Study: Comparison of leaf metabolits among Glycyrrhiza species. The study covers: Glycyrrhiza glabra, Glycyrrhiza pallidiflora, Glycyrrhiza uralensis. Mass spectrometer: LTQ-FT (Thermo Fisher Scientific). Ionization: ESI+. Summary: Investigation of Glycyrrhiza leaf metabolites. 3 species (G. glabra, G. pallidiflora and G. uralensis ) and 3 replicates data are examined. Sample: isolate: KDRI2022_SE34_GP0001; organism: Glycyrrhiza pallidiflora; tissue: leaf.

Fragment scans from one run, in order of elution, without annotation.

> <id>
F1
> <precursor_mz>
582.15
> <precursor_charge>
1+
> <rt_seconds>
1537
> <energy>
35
# m/z	relative abundance
564.12	1.00
546.11	0.69
528.11	0.46
444.12	0.39
563.24	0.33
516.24	0.21
443.10	0.17
545.16	0.17
498.19	0.12
527.07	0.09
462.19	0.08
515.21	0.07
426.16	0.07
497.30	0.05

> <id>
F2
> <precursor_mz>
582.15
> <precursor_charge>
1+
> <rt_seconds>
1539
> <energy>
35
# m/z	relative abundance
564.05	1.00
546.10	0.69
528.08	0.46
444.23	0.37
516.29	0.16
498.14	0.13
443.23	0.11
426.23	0.06
462.10	0.06
515.66	0.05
492.22	0.04
474.17	0.03
425.22	0.02

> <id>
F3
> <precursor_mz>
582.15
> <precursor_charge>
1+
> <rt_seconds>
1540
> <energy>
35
# m/z	relative abundance
564.04	1.00
546.03	0.80
528.07	0.51
444.14	0.42
516.18	0.19
443.21	0.13
498.23	0.12
426.12	0.08
462.17	0.06
492.15	0.05
474.14	0.04
515.29	0.03
497.28	0.02
425.15	0.02

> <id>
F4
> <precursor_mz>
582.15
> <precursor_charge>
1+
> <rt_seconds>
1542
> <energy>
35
# m/z	relative abundance
564.12	1.00
546.11	0.75
528.14	0.51
444.11	0.44
516.22	0.21
443.21	0.18
563.19	0.16
498.13	0.13
545.25	0.12
426.22	0.08
527.15	0.07
462.07	0.07
492.17	0.06
515.15	0.04

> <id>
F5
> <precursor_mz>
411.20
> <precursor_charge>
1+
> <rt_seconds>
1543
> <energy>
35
# m/z	relative abundance
203.16	1.00
355.24	0.95
393.19	0.88
249.24	0.72
327.22	0.59
201.08	0.26
185.13	0.13
351.35	0.13
291.23	0.13
353.31	0.12
231.19	0.11
175.14	0.11
321.15	0.09
367.27	0.07

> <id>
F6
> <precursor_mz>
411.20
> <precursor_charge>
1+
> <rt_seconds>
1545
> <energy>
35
# m/z	relative abundance
355.25	1.00
203.16	0.99
393.21	0.86
249.15	0.65
327.27	0.54
201.05	0.31
185.05	0.18
231.26	0.13
351.19	0.12
291.26	0.11
353.27	0.11
175.11	0.09
257.11	0.06
235.16	0.05

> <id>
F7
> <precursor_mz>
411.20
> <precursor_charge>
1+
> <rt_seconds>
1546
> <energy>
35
# m/z	relative abundance
355.27	1.00
203.18	0.96
393.26	0.89
249.21	0.66
327.23	0.46
201.09	0.25
291.25	0.19
231.22	0.12
351.19	0.11
185.11	0.11
367.26	0.11
353.30	0.08
175.12	0.08
233.21	0.08

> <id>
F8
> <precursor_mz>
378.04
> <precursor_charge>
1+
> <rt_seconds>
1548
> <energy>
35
# m/z	relative abundance
309.98	1.00
243.09	0.08
244.16	0.02

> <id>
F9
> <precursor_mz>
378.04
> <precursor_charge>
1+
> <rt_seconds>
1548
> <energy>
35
# m/z	relative abundance
309.99	1.00
243.14	0.09
244.14	0.03

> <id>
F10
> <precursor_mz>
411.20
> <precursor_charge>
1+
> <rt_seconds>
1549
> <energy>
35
# m/z	relative abundance
203.13	1.00
355.23	0.83
249.22	0.70
393.24	0.69
327.18	0.51
201.12	0.26
367.28	0.15
231.19	0.15
291.18	0.14
185.07	0.13
257.11	0.11
353.27	0.10
351.18	0.10
175.13	0.10

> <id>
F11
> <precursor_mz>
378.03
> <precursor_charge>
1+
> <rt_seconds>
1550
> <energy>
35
# m/z	relative abundance
309.97	1.00
243.15	0.08
244.23	0.03

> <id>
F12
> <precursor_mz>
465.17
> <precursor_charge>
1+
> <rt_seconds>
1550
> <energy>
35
# m/z	relative abundance
303.13	1.00

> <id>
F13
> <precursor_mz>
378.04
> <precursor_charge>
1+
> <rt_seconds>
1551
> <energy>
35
# m/z	relative abundance
309.98	1.00
243.15	0.09
244.12	0.03

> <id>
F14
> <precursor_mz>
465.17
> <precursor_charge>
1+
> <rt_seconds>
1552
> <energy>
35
# m/z	relative abundance
303.13	1.00

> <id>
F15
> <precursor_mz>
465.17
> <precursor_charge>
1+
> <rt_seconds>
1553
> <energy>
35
# m/z	relative abundance
303.16	1.00

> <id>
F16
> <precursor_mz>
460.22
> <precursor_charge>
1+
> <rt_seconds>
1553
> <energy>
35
# m/z	relative abundance
262.95	1.00
165.16	0.74
280.91	0.72
416.30	0.66
415.25	0.41
442.40	0.14
280.21	0.09
298.27	0.06
374.20	0.05
289.14	0.04
379.18	0.03
279.52	0.03
373.24	0.03
245.00	0.03

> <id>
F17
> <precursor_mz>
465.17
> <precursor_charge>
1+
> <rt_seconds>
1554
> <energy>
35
# m/z	relative abundance
303.12	1.00

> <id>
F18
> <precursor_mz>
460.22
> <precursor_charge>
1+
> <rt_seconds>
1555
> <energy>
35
# m/z	relative abundance
262.96	1.00
416.25	0.76
165.15	0.71
280.89	0.68
415.25	0.41
442.34	0.16
280.14	0.12
374.35	0.06
289.09	0.04
245.14	0.04
298.31	0.04
373.15	0.03
441.15	0.03
398.24	0.03

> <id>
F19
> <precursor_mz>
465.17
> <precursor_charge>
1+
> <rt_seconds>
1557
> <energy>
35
# m/z	relative abundance
303.12	1.00

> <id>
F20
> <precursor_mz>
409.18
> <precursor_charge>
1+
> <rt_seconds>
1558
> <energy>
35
# m/z	relative abundance
229.10	1.00
203.07	0.70
231.17	0.22
247.13	0.20
185.11	0.17
201.16	0.07
391.34	0.06
318.53	0.04
207.20	0.03
225.18	0.02
289.24	0.02
349.15	0.02
328.30	0.02

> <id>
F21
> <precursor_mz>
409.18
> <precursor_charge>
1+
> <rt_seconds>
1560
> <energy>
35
# m/z	relative abundance
229.13	1.00
203.09	0.64
231.22	0.26
185.11	0.15
247.18	0.14
201.13	0.10
391.92	0.03
391.13	0.03
289.21	0.02
318.99	0.02
349.08	0.02

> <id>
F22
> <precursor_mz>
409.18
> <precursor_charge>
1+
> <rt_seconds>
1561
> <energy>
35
# m/z	relative abundance
229.17	1.00
203.13	0.65
231.25	0.21
185.09	0.17
247.21	0.13
201.14	0.12
391.16	0.05
289.29	0.03
305.08	0.03
318.76	0.02
230.22	0.02
207.04	0.02

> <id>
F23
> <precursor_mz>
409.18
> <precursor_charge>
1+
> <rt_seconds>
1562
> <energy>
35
# m/z	relative abundance
229.08	1.00
203.11	0.61
231.20	0.26
185.14	0.24
247.16	0.16
201.14	0.11
289.20	0.04
391.04	0.03

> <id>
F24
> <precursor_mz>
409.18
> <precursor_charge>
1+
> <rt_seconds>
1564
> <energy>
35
# m/z	relative abundance
229.15	1.00
203.14	0.61
185.07	0.25
231.15	0.23
247.16	0.17
201.08	0.08
391.06	0.04
318.66	0.03
289.14	0.02

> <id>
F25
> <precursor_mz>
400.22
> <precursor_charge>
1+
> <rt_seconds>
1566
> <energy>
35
# m/z	relative abundance
238.08	1.00
295.12	0.94
382.26	0.93
280.13	0.64
234.17	0.57
330.18	0.44
237.05	0.39
220.22	0.37
219.26	0.34
391.05	0.32
145.04	0.29
259.12	0.29
383.18	0.28
250.79	0.25

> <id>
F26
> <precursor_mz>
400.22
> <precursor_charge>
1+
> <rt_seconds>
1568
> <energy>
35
# m/z	relative abundance
295.10	1.00
258.83	0.60
382.96	0.53
238.14	0.51
382.17	0.45
220.09	0.45
250.78	0.41
237.12	0.38
234.15	0.31
219.20	0.24
280.14	0.22
330.19	0.21
163.02	0.12
329.18	0.11

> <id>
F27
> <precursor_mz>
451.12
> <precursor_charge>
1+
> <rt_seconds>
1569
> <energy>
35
# m/z	relative abundance
433.16	1.00
288.99	0.71
403.17	0.26
271.13	0.22
331.18	0.21
415.11	0.14
423.19	0.12
243.14	0.12
349.15	0.12
361.24	0.08
336.54	0.06
407.22	0.06
355.06	0.05
313.21	0.05

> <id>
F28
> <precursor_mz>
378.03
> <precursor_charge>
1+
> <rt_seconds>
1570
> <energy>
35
# m/z	relative abundance
309.99	1.00

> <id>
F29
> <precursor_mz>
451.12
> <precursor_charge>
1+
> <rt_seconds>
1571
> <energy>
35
# m/z	relative abundance
433.21	1.00
289.04	0.65
271.13	0.23
330.99	0.21
407.26	0.16
403.28	0.11
415.09	0.10
423.02	0.10
391.24	0.08
349.02	0.08
361.97	0.07
319.41	0.05
345.85	0.05
287.17	0.05

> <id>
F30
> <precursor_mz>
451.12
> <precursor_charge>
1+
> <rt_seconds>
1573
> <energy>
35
# m/z	relative abundance
433.24	1.00
289.01	0.48
331.14	0.22
403.17	0.16
271.12	0.14
405.25	0.14
415.04	0.13
407.26	0.12
349.17	0.12
312.87	0.09
287.40	0.06
318.09	0.05
388.96	0.05
393.26	0.05

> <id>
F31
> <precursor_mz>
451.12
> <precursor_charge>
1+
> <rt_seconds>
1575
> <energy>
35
# m/z	relative abundance
433.18	1.00
289.15	0.44
407.17	0.25
271.12	0.23
403.12	0.20
415.08	0.17
331.04	0.16
355.02	0.09
423.15	0.09
286.83	0.08
313.18	0.07
349.36	0.07
421.30	0.07
379.22	0.06

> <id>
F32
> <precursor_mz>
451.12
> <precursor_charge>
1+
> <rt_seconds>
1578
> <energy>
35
# m/z	relative abundance
433.23	1.00
289.01	0.47
407.27	0.34
271.14	0.24
403.03	0.19
423.15	0.18
330.96	0.18
427.85	0.13
405.49	0.08
319.28	0.08
369.10	0.06
363.23	0.06
313.12	0.06
243.26	0.06

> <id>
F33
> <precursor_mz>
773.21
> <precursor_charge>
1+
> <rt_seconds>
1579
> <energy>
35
# m/z	relative abundance
303.12	1.00
465.17	0.31
610.93	0.26
627.13	0.20
449.05	0.11
575.13	0.09
593.16	0.09
557.21	0.08
489.15	0.06
755.28	0.06
473.05	0.05
507.19	0.05
447.15	0.05
345.16	0.04

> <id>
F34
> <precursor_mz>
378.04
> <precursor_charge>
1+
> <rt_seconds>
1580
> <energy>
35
# m/z	relative abundance
309.99	1.00

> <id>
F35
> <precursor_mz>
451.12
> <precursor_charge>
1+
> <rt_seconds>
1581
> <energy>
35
# m/z	relative abundance
433.10	1.00
289.23	0.44
407.13	0.40
349.32	0.27
403.32	0.22
405.26	0.17
361.07	0.14
287.12	0.14
369.54	0.12
271.13	0.12
391.29	0.11
441.72	0.10
313.15	0.09
198.97	0.09

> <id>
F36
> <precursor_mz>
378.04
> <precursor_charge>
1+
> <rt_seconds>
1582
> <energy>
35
# m/z	relative abundance
309.95	1.00

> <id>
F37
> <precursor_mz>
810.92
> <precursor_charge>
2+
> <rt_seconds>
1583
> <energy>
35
# m/z	relative abundance
736.58	1.00
680.06	0.57
1164.50	0.20
788.10	0.18
666.07	0.16
1065.48	0.09
1221.57	0.09
1165.53	0.08
722.38	0.07
793.20	0.07
723.05	0.07
737.55	0.05
994.50	0.05
1222.58	0.05

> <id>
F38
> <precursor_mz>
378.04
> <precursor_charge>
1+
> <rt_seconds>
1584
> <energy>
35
# m/z	relative abundance
309.96	1.00

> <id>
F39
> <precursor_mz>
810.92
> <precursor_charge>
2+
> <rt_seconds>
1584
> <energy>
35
# m/z	relative abundance
736.58	1.00
680.06	0.59
788.12	0.20
1164.52	0.19
722.61	0.15
666.07	0.15
737.42	0.13
1165.56	0.11
793.24	0.10
1221.54	0.09
1065.49	0.08
1222.54	0.05
681.00	0.05
801.64	0.04

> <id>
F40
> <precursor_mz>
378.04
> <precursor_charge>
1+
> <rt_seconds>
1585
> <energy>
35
# m/z	relative abundance
309.98	1.00

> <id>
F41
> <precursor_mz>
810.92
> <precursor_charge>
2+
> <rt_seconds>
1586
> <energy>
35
# m/z	relative abundance
736.31	1.00
736.96	0.93
679.79	0.58
680.49	0.48
788.14	0.35
1164.55	0.29
666.06	0.26
1165.55	0.16
1065.49	0.14
722.38	0.14
793.15	0.14
1221.57	0.14
722.99	0.13
1222.62	0.09

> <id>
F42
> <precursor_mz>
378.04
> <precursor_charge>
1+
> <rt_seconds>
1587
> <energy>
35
# m/z	relative abundance
309.96	1.00

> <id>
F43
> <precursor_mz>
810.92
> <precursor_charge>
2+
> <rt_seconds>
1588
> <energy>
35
# m/z	relative abundance
736.35	1.00
680.04	0.90
737.01	0.77
788.14	0.34
1164.53	0.29
722.61	0.23
666.11	0.23
1165.56	0.16
1221.60	0.14
1065.49	0.14
793.62	0.13
1222.63	0.09
728.04	0.08
1066.49	0.07

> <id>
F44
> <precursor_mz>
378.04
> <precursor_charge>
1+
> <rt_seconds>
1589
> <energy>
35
# m/z	relative abundance
309.96	1.00

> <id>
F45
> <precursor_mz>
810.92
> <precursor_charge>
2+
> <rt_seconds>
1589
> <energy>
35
# m/z	relative abundance
736.58	1.00
680.03	0.51
1164.51	0.16
788.09	0.15
722.63	0.14
666.08	0.12
1165.54	0.10
1221.55	0.08
1065.46	0.08
793.53	0.07
737.46	0.07
1066.52	0.04
727.65	0.04
681.09	0.04

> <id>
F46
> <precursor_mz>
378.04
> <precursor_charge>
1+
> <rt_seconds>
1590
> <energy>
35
# m/z	relative abundance
309.96	1.00

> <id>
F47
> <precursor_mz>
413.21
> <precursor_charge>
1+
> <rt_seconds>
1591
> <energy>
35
# m/z	relative abundance
357.19	1.00
203.14	0.19
395.24	0.17
329.17	0.12
251.20	0.09
313.11	0.04
355.35	0.04
293.18	0.04
185.15	0.04

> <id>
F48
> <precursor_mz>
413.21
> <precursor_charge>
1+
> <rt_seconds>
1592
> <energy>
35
# m/z	relative abundance
357.19	1.00
203.15	0.16
395.21	0.14
329.22	0.10
251.27	0.08
293.12	0.05
355.27	0.04
313.24	0.03
185.12	0.03
377.20	0.03
323.26	0.02

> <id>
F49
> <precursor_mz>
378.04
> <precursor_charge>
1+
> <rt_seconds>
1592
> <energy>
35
# m/z	relative abundance
309.97	1.00

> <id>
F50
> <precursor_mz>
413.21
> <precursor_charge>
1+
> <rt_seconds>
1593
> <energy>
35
# m/z	relative abundance
357.15	1.00
395.20	0.19
203.03	0.16
329.16	0.14
251.23	0.09
355.23	0.05
313.12	0.03
293.09	0.03

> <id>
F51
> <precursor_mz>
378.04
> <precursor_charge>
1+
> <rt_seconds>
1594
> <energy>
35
# m/z	relative abundance
309.99	1.00

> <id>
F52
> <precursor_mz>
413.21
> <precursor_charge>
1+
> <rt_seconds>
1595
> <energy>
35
# m/z	relative abundance
357.16	1.00
203.03	0.24
395.27	0.20
329.15	0.15
251.24	0.12
355.36	0.04
293.20	0.03
313.11	0.03
369.23	0.03
185.11	0.03
323.31	0.02

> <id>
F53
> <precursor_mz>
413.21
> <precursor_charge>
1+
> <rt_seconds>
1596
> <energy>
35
# m/z	relative abundance
357.18	1.00
203.07	0.23
395.33	0.17
329.14	0.11
251.24	0.09
313.14	0.04
293.16	0.04
355.24	0.03
185.11	0.02

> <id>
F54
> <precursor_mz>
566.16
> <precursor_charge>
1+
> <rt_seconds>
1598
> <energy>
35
# m/z	relative abundance
548.07	1.00
530.07	0.66
428.12	0.33
512.11	0.30
427.15	0.08
500.21	0.06
482.15	0.05
476.24	0.04
410.13	0.03

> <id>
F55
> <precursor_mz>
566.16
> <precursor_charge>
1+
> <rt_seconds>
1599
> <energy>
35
# m/z	relative abundance
548.11	1.00
530.08	0.65
428.13	0.32
512.10	0.31
427.24	0.08
500.15	0.07
482.11	0.05
410.25	0.04
476.13	0.03

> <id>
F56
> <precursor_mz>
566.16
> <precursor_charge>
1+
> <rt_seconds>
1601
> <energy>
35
# m/z	relative abundance
548.10	1.00
530.12	0.63
428.15	0.33
512.11	0.29
500.11	0.08
427.15	0.08
482.25	0.05
476.12	0.03
410.17	0.03

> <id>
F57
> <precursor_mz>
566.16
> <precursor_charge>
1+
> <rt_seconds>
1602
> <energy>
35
# m/z	relative abundance
548.07	1.00
530.09	0.64
428.21	0.32
512.08	0.29
427.13	0.07
500.15	0.07
476.13	0.05
482.07	0.05
410.15	0.03

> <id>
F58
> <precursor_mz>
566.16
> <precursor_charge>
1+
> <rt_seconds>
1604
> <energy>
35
# m/z	relative abundance
548.08	1.00
530.09	0.65
428.11	0.31
512.11	0.29
427.26	0.08
500.15	0.07
482.13	0.05
476.21	0.04
410.19	0.03

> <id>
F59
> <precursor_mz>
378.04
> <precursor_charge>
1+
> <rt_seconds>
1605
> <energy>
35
# m/z	relative abundance
309.96	1.00

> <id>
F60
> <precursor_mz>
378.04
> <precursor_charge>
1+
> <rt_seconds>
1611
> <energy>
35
# m/z	relative abundance
309.97	1.00
